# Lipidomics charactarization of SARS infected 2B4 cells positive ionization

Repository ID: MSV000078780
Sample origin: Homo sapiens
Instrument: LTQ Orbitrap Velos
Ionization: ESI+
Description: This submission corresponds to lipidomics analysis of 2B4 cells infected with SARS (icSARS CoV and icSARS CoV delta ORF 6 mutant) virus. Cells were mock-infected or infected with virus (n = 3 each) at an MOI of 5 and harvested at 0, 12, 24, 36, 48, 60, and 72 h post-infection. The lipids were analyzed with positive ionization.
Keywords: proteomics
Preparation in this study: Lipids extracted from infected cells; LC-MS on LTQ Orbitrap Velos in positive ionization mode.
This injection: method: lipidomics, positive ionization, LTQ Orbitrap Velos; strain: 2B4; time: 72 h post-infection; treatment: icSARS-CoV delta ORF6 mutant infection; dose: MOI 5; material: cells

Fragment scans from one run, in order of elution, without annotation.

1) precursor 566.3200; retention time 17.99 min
549.2886 30%; 428.3528 8%; 423.7308 4%; 423.1232 100%; 422.1546 8%
335.1883 6%; 329.0654 4%; 328.2742 4%; 291.1676 6%; 285.0291 10%
209.0430 8%; 165.0178 3%; 152.9240 11%

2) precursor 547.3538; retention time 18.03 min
530.3660 49%; 484.3295 29%; 471.3298 100%; 456.3261 8%; 441.3418 73%
440.4110 8%; 427.2703 11%; 424.2958 16%; 413.2591 17%; 399.2364 14%
396.2784 40%; 383.2905 28%; 378.1984 25%; 371.2595 7%; 366.2689 11%
357.2458 4%; 353.2663 6%; 352.2195 9%; 339.2409 10%; 292.1713 5%
290.1783 7%; 252.1373 6%

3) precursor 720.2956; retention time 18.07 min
703.2695 47%; 617.1948 21%; 499.5171 4%; 469.1834 11%; 451.1715 4%
401.1194 64%; 383.1094 7%; 372.1645 4%; 302.0609 4%; 235.0945 38%
229.9950 4%; 217.0833 18%; 200.1378 4%; 199.0736 33%; 184.0717 100%
171.0789 4%; 165.0237 4%; 149.0219 71%; 138.0549 4%; 133.0834 4%
103.0378 5%

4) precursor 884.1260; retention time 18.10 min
867.0439 11%; 528.0640 8%; 510.0908 100%; 339.9645 13%

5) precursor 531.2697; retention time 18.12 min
514.3691 12%; 513.3779 40%; 512.3658 11%; 411.1993 22%; 397.2021 11%
390.2838 61%; 389.3265 100%; 388.2463 6%; 387.2459 26%; 373.1819 12%
335.2497 4%; 307.0972 15%; 291.2328 3%; 279.1233 4%; 243.0865 7%
235.1323 16%; 209.0841 3%; 133.0431 7%; 119.0695 8%

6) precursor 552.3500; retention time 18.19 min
509.2599 11%; 411.2830 9%; 389.3018 16%; 186.0762 24%; 185.0755 36%
184.0719 100%; 164.0070 12%; 120.9651 11%

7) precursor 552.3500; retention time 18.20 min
534.3008 7%; 509.9319 4%; 509.2543 94%; 429.2845 5%; 411.2925 7%
186.0309 27%; 185.0170 42%; 184.0308 100%; 163.9596 5%

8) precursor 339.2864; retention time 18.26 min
321.3113 13%; 283.1947 7%; 265.2469 100%; 247.2240 56%; 219.1626 14%
191.1639 6%; 177.1337 7%; 165.1888 5%; 163.1282 9%; 151.1180 6%
149.1234 14%; 139.0601 5%; 135.0488 21%; 125.1653 6%; 123.0704 7%
121.0732 17%; 111.0723 7%; 109.0838 13%; 97.0663 11%; 95.0927 19%
83.1134 7%; 81.0799 12%

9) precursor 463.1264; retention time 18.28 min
445.3642 22%; 435.3232 53%; 427.3189 24%; 427.2791 38%; 417.3291 68%
406.2141 22%; 389.1758 100%; 380.0975 17%; 375.2855 54%; 353.1988 95%
352.1810 17%; 351.2018 84%; 349.8754 18%; 349.2303 19%; 333.2368 33%
329.2418 30%; 315.2274 50%; 270.2829 17%; 197.0191 32%; 140.9934 24%
101.8912 17%; 95.0848 20%

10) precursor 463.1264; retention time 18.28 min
454.8780 10%; 446.2294 17%; 445.2781 83%; 444.2842 10%; 435.3582 24%
431.2593 33%; 427.2557 26%; 425.2638 8%; 420.2242 33%; 419.2318 14%
417.2667 37%; 416.3353 7%; 407.1819 51%; 406.2138 9%; 403.2079 6%
393.2863 9%; 390.1457 9%; 389.1532 100%; 381.1820 17%; 361.2754 6%
347.0869 6%; 196.9167 20%

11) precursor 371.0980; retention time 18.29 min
355.0667 23%; 315.1565 100%; 287.1618 29%; 285.0074 57%; 268.9760 4%
106.0854 4%; 91.0567 8%

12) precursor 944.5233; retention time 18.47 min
927.6395 100%; 926.6224 92%; 926.0124 18%; 909.6016 12%; 908.7163 21%
898.4876 28%; 888.5014 20%; 884.5891 10%; 859.5731 22%; 833.4904 55%
824.0976 19%; 808.7072 14%; 793.5408 38%; 759.5104 10%; 703.4959 40%
702.8149 11%; 684.6591 26%; 683.7939 10%; 666.4865 10%; 635.2971 12%
569.2425 9%; 549.4136 56%
